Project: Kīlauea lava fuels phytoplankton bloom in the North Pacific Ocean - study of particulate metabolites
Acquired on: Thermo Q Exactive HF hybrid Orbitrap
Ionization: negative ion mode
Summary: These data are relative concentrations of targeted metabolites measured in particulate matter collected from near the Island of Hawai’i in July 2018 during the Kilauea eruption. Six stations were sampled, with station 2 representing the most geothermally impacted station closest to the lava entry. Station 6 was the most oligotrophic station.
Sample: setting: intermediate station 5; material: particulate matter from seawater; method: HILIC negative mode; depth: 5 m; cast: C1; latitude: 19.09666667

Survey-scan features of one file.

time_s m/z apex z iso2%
1067 163.0617 1.2e5 - -
1067 136.0507 1.2e5 - -
1067 131.0816 1.0e5 - -
1067 123.0554 7.0e4 - -
1068 109.0396 3.4e5 - -
1068 61.0359 1.4e5 - -
1068 68.0129 1.3e5 - -
1068 95.0239 7.2e4 - -
1069 61.0085 1.2e5 - -
1070 165.0186 7.8e4 - -
1071 173.1038 2.2e5 - -
1071 96.9763 8.1e4 - -
1072 208.9496 9.9e4 - -
1073 87.0439 1.7e5 - -
1073 118.9258 6.0e4 - -
1074 92.9587 2.6e5 - -
1074 190.9182 8.7e4 - -
1074 171.1383 8.6e4 - -
1075 228.0699 9.1e4 - -
1075 129.0546 8.2e4 - -
1076 60.9756 1.1e5 - -
1080 560.8767 6.5e4 - -
1082 98.9656 1.3e5 - -
1082 94.9559 9.0e4 - -
1082 87.0075 6.0e4 - -
1083 214.0805 2.5e5 - -
1084 60.9791 9.6e4 - -
1085 129.0911 1.0e5 - -
1085 207.9530 9.6e4 - -
1085 214.8323 8.9e4 - -
1085 89.0232 7.7e4 - -
1086 98.9653 1.8e5 - -
1087 61.0105 1.3e5 - -
1088 60.9724 1.3e5 - -
1088 98.0236 7.7e4 - -
1088 61.0158 1.7e5 - -
1088 61.0039 1.1e5 - -
1089 60.9743 1.1e5 - -
1090 63.9995 8.3e4 - -
1091 61.0272 1.9e5 - -
1091 60.9474 1.7e5 - -
1091 199.1698 6.8e4 - -
1092 133.9841 3.2e5 - -
1093 98.9657 1.5e5 - -
1093 270.0660 8.8e4 - -
1094 133.0173 8.6e4 - -
1095 256.2365 8.7e4 - -
1096 214.0786 1.8e5 - -
1097 212.8344 7.2e4 - -
1097 117.0183 6.3e4 - -
1098 208.9496 1.1e5 - -
1099 61.0043 1.4e5 - -
1101 60.9670 8.8e4 - -
1101 61.0269 2.0e5 - -
1101 61.0169 1.3e5 - -
1101 164.9344 6.5e4 - -
1106 155.9996 1.1e5 - -
1106 162.9761 6.4e4 - -
1107 213.0736 2.2e5 - -
1107 94.9631 1.3e5 - -
1107 190.9182 9.4e4 - -
1107 138.9367 8.5e4 - -
1107 283.6296 8.1e4 - -
1107 108.9363 7.9e4 - -
1108 227.7033 1.2e5 - -
1108 264.9431 7.4e4 - -
1110 109.0396 3.1e5 - -
1110 61.0106 1.5e5 - -
1110 60.9748 1.2e5 - -
1110 92.0243 9.8e4 - -
1110 134.9596 7.8e4 - -
1110 148.1124 6.2e4 - -
1111 211.2815 5.4e4 - -
1112 165.0186 7.1e4 - -
1113 228.0700 1.1e5 - -
1113 140.9646 1.0e5 - -
1114 60.9734 1.4e5 - -
1114 98.9652 1.1e5 - -
1114 199.1700 8.7e4 - -
1115 61.0268 1.7e5 - -
1115 60.9761 8.6e4 - -
1116 68.0129 1.2e5 - -
1117 214.8325 9.0e4 - -
1118 61.0029 1.7e5 - -
1118 98.9657 1.6e5 - -
1118 157.0115 7.5e4 - -
1119 60.9475 2.0e5 - -
1119 61.0359 1.5e5 - -
1119 61.0169 1.4e5 - -
1119 87.0076 1.1e5 - -
1119 133.0172 6.7e4 - -
1119 112.9845 6.5e4 - -
1120 107.9331 6.4e4 - -
1121 171.1384 8.7e4 - -
1121 138.9367 4.4e4 - -
1122 174.9404 1.3e5 - -
1123 212.8343 8.6e4 - -
1123 89.0232 8.1e4 - -
1123 134.9596 6.3e4 - -
1123 109.9409 5.6e4 - -
1124 115.0390 1.5e5 - -
1124 98.0236 1.1e5 - -
1126 264.9431 7.9e4 - -
1127 109.0397 3.1e5 - -
1127 61.0032 1.8e5 - -
1129 101.0597 1.3e5 - -
1129 129.0911 1.1e5 - -
1129 193.9729 9.2e4 - -
1130 61.0100 1.4e5 - -
1132 129.0547 8.0e4 - -
1132 133.0174 6.5e4 - -
1134 145.0510 1.7e5 - -
1134 158.9246 1.7e5 - -
1134 121.0508 1.4e5 - -
1134 108.9363 7.0e4 - -
1134 157.0116 5.8e4 - -
1135 94.9559 6.7e4 - -
1136 78.9579 1.0e5 - -
1136 134.8937 8.4e4 - -
1137 227.7042 1.3e5 - -
1138 118.9412 1.5e5 - -
1140 60.8694 2.8e5 - -
1140 61.0361 1.3e5 - -
1140 161.9793 5.5e4 - -
1140 89.0232 9.9e4 - -
1141 348.8699 3.0e5 - -
1141 207.9530 1.1e5 - -
1141 60.9742 8.9e4 - -
1142 135.9817 5.6e4 - -
1143 109.0397 2.8e5 - -
1144 114.9351 3.4e5 - -
1144 61.0173 2.0e5 - -
1144 61.0088 1.3e5 - -
1145 61.0055 9.2e4 - -
1145 163.0616 7.7e4 - -
1145 87.0076 7.6e4 - -
1145 120.0558 7.1e4 - -
1145 165.0185 5.6e4 - -
1147 61.0275 1.7e5 - -
1147 96.9763 7.7e4 - -
1148 98.9657 1.7e5 - -
1148 103.9884 1.3e5 - -
1148 61.0096 1.2e5 - -
1149 214.0805 2.6e5 - -
1149 157.0115 7.7e4 - -
1150 60.9667 9.9e4 - -
1151 114.9351 3.2e5 - -
1152 82.0286 1.0e5 - -
1154 89.0232 7.9e4 - -
1155 60.9567 2.1e5 - -
1155 60.9767 1.0e5 - -
1156 192.9719 1.7e5 - -
1157 60.9475 1.8e5 - -
1157 107.9331 9.8e4 - -
1157 60.9667 8.8e4 - -
1158 214.8324 9.8e4 - -
1160 228.0700 1.1e5 - -
1161 60.8694 3.2e5 - -
1161 149.9618 1.4e5 - -
1163 118.0401 1.4e5 - -
1163 131.0353 1.4e5 - -
1163 60.9752 1.2e5 - -
1163 61.0038 1.1e5 - -
1163 108.9364 8.3e4 - -
1163 132.8669 4.9e4 - -
1165 91.0290 3.1e5 - -
1165 82.0286 1.7e5 - -
1165 108.0192 1.4e5 - -
1165 95.0239 1.2e5 - -
1165 145.0511 2.4e5 - -
1165 136.0507 1.7e5 - -
1165 122.0349 1.4e5 - -
1165 98.0236 1.3e5 - -
1165 90.0086 1.2e5 - -
1165 107.0240 1.1e5 - -
1166 87.0076 6.4e4 - -
1167 61.0024 1.4e5 - -
1168 129.0911 9.2e4 - -
1169 114.9351 3.4e5 - -
1169 258.9111 7.4e4 - -
1170 89.0232 9.4e4 - -
1170 134.9596 6.8e4 - -
1171 61.0167 1.8e5 - -
1171 60.9668 1.1e5 - -
1172 212.8344 8.6e4 - -
1173 60.9741 1.2e5 - -
1174 60.9748 9.8e4 - -
1175 250.9222 8.8e4 - -
1177 60.8694 2.9e5 - -
1177 138.0187 1.3e5 - -
1177 318.8584 1.1e5 - -
1177 117.0183 5.7e4 - -
1178 109.9409 9.6e4 - -
1178 114.9351 3.3e5 - -
1178 152.0345 9.0e4 - -
1178 87.0075 5.9e4 - -
1179 227.7056 1.4e5 - -
1179 82.0399 1.2e5 - -
1179 60.9668 1.0e5 - -
1179 252.9209 7.5e4 - -
1180 214.0805 2.9e5 - -
1180 205.1594 2.8e5 - -
1181 60.9565 2.2e5 - -
1181 122.0349 1.8e5 - -
1181 65.0132 1.7e5 - -
1181 107.9331 8.2e4 - -
1182 98.0236 1.0e5 - -
1183 61.0274 1.9e5 - -
1184 145.0510 2.4e5 - -
1184 131.0354 2.4e5 - -
1184 148.0508 2.3e5 - -
1184 136.0506 2.1e5 - -
1184 121.0509 2.0e5 - -
1184 92.0243 1.9e5 - -
1184 120.0557 1.9e5 - -
1184 130.0401 1.7e5 - -
1184 163.0618 1.7e5 - -
1184 82.0286 1.6e5 - -
1184 118.0401 1.4e5 - -
1184 150.0664 1.3e5 - -
1184 159.0667 1.3e5 - -
1184 90.0086 1.0e5 - -
1184 121.0396 1.0e5 - -
1184 149.0460 8.4e4 - -
1184 111.0189 5.5e4 - -
1185 61.0359 1.5e5 - -
1185 61.0098 1.3e5 - -
1185 186.9330 4.7e4 - -
1186 60.9746 1.1e5 - -
1186 89.0232 7.7e4 - -
1187 105.0447 1.3e5 - -
1187 61.0102 1.1e5 - -
1188 60.9475 1.9e5 - -
1188 63.9995 9.8e4 - -
1189 96.9763 8.3e4 - -
1190 114.9351 3.2e5 - -
1190 237.1245 9.4e4 - -
1190 184.9374 1.2e5 - -
1193 61.0269 2.1e5 - -
1193 108.9364 6.4e4 - -
1194 61.0090 1.6e5 - -
1194 60.9740 1.4e5 - -
1195 234.9474 7.5e4 - -
1195 256.2362 6.2e4 - -
1195 107.9330 6.1e4 - -
1196 112.9846 6.4e4 - -
1197 60.9664 1.0e5 - -
1197 228.9271 6.9e4 - -
1198 87.0076 7.9e4 - -
1200 249.9706 1.0e5 - -
1200 199.1698 6.9e4 - -
1201 194.9054 1.2e5 - -
1201 214.8324 1.2e5 - -
1201 98.9547 5.7e4 - -
1202 60.9474 1.9e5 - -
1202 61.0359 1.7e5 - -
1204 61.0025 2.4e5 - -
1204 152.0346 6.3e4 - -
1204 157.0117 5.3e4 - -
1205 61.0078 1.2e5 - -
1205 212.8344 1.1e5 - -
1206 60.8694 3.2e5 - -
1207 109.9409 1.1e5 - -
1208 114.9351 3.3e5 - -
1208 60.9779 1.3e5 - -
1208 237.1245 1.1e5 - -
1208 117.0183 6.2e4 - -
1209 60.9568 1.9e5 - -
1209 121.0509 1.3e5 - -
1210 61.0271 2.3e5 - -
1210 227.7034 1.3e5 - -
1211 125.8991 3.1e5 - -
1211 136.0508 2.1e5 - -
1211 92.0243 1.9e5 - -
1211 61.0031 1.6e5 - -
1211 95.0239 1.4e5 - -
1211 81.0446 1.4e5 - -
1211 61.0106 1.3e5 - -
1211 134.0350 1.2e5 - -
1211 111.0189 9.6e4 - -
1211 139.9372 7.1e4 - -
1211 159.0668 6.0e4 - -
1213 84.0079 7.6e4 - -
1214 114.9351 3.3e5 - -
1214 94.9559 8.4e4 - -
1215 138.9135 4.4e4 - -
1216 283.6296 8.0e4 - -
1216 171.1383 8.9e4 - -
1216 256.2364 7.0e4 - -
1217 162.9759 6.7e4 - -
1219 161.9793 5.6e4 - -
1220 98.9657 1.6e5 - -
1220 60.9665 1.0e5 - -
1221 91.0290 2.6e5 - -
1221 105.0446 1.2e5 - -
1222 145.0511 3.2e5 - -
1222 68.0129 3.0e5 - -
1222 136.0507 1.9e5 - -
1222 163.0618 1.6e5 - -
1222 82.0399 1.2e5 - -
1222 96.9763 6.4e4 - -
1225 94.9630 1.6e5 - -
1227 118.0400 1.6e5 - -
1227 87.0076 7.0e4 - -
1227 199.1700 6.5e4 - -
1229 129.0548 6.7e4 - -
1229 61.0102 1.3e5 - -
1230 258.9113 1.1e5 - -
1230 61.0072 9.8e4 - -
1231 114.9352 3.2e5 - -
1231 61.0163 1.5e5 - -
1232 214.0811 2.2e5 - -
1232 112.9845 6.6e4 - -
1234 60.9729 1.5e5 - -
1235 228.0700 1.0e5 - -
1236 160.9785 2.0e5 - -
1236 61.0109 1.1e5 - -
1237 114.9351 3.1e5 - -
1238 120.0557 1.8e5 - -
1238 121.0509 1.8e5 - -
1238 133.0510 1.1e5 - -
1239 109.0397 2.9e5 - -
1239 60.9572 1.5e5 - -
1240 213.0737 2.4e5 - -
1241 60.9567 2.1e5 - -
1241 250.9227 6.7e4 - -
1242 60.8694 3.4e5 - -
1242 264.9432 1.2e5 - -
1242 134.9597 7.6e4 - -
1242 237.1246 4.9e4 - -
1244 61.0076 1.0e5 - -
1245 119.0241 7.5e4 - -
1245 283.6296 6.3e4 - -
1246 60.9752 1.4e5 - -
1246 165.0186 6.7e4 - -
1247 227.7081 1.4e5 - -
1247 107.9331 9.1e4 - -
1249 133.0172 6.1e4 - -
1250 61.0020 2.7e5 - -
1250 120.0557 1.7e5 - -
1250 163.0618 1.6e5 - -
1250 61.0359 1.5e5 - -
1250 105.0447 1.4e5 - -
1250 118.0400 1.4e5 - -
1250 130.0401 1.2e5 - -
1250 171.0670 1.0e5 - -
1250 90.0087 8.1e4 - -
1250 234.9473 6.5e4 - -
1251 208.9496 1.4e5 - -
1252 132.0557 3.3e5 - -
1252 68.0129 2.4e5 - -
1252 91.0290 2.2e5 - -
1252 145.0510 2.0e5 - -
1252 82.0286 1.9e5 - -
1252 131.0354 1.7e5 - -
1252 148.0508 1.5e5 - -
1252 136.0507 1.4e5 - -
1252 60.9750 1.3e5 - -
1252 122.0349 1.1e5 - -
1252 107.0240 1.0e5 - -
1252 110.0348 1.0e5 - -
1252 134.0350 1.0e5 - -
1252 150.0665 9.6e4 - -
1252 81.0447 9.2e4 - -
1253 121.0285 1.9e5 - -
1253 174.9405 1.3e5 - -
1254 61.0270 2.2e5 - -
1254 61.0101 1.5e5 - -
1254 166.9516 7.2e4 - -
1256 105.9349 2.0e5 - -
1256 237.1246 9.8e4 - -
1257 61.0089 1.2e5 - -
1258 127.8963 1.7e5 - -
1259 60.9474 1.9e5 - -
1260 212.8345 1.2e5 - -
1260 228.9272 9.0e4 - -
1261 60.8694 3.3e5 - -
1261 61.0359 1.5e5 - -
1261 190.9183 1.5e5 - -
1261 207.9530 1.4e5 - -
1261 132.8669 1.0e5 - -
1262 60.9567 1.9e5 - -
1262 157.0116 7.4e4 - -
1263 114.9352 3.3e5 - -
1263 68.0129 1.8e5 - -
1263 120.0556 1.7e5 - -
1263 87.0076 8.2e4 - -
1263 129.0548 7.4e4 - -
1264 95.0239 9.8e4 - -
1265 163.0618 1.0e5 - -
1266 145.0511 1.3e5 - -
1266 121.0509 1.2e5 - -
1266 147.0669 6.7e4 - -
1267 132.0558 2.5e5 - -
1267 211.2817 6.0e4 - -
1267 61.0168 2.3e5 - -
1268 114.9351 3.3e5 - -
1268 60.9666 1.3e5 - -
1268 261.9131 7.5e4 - -
1269 95.9790 1.1e5 - -
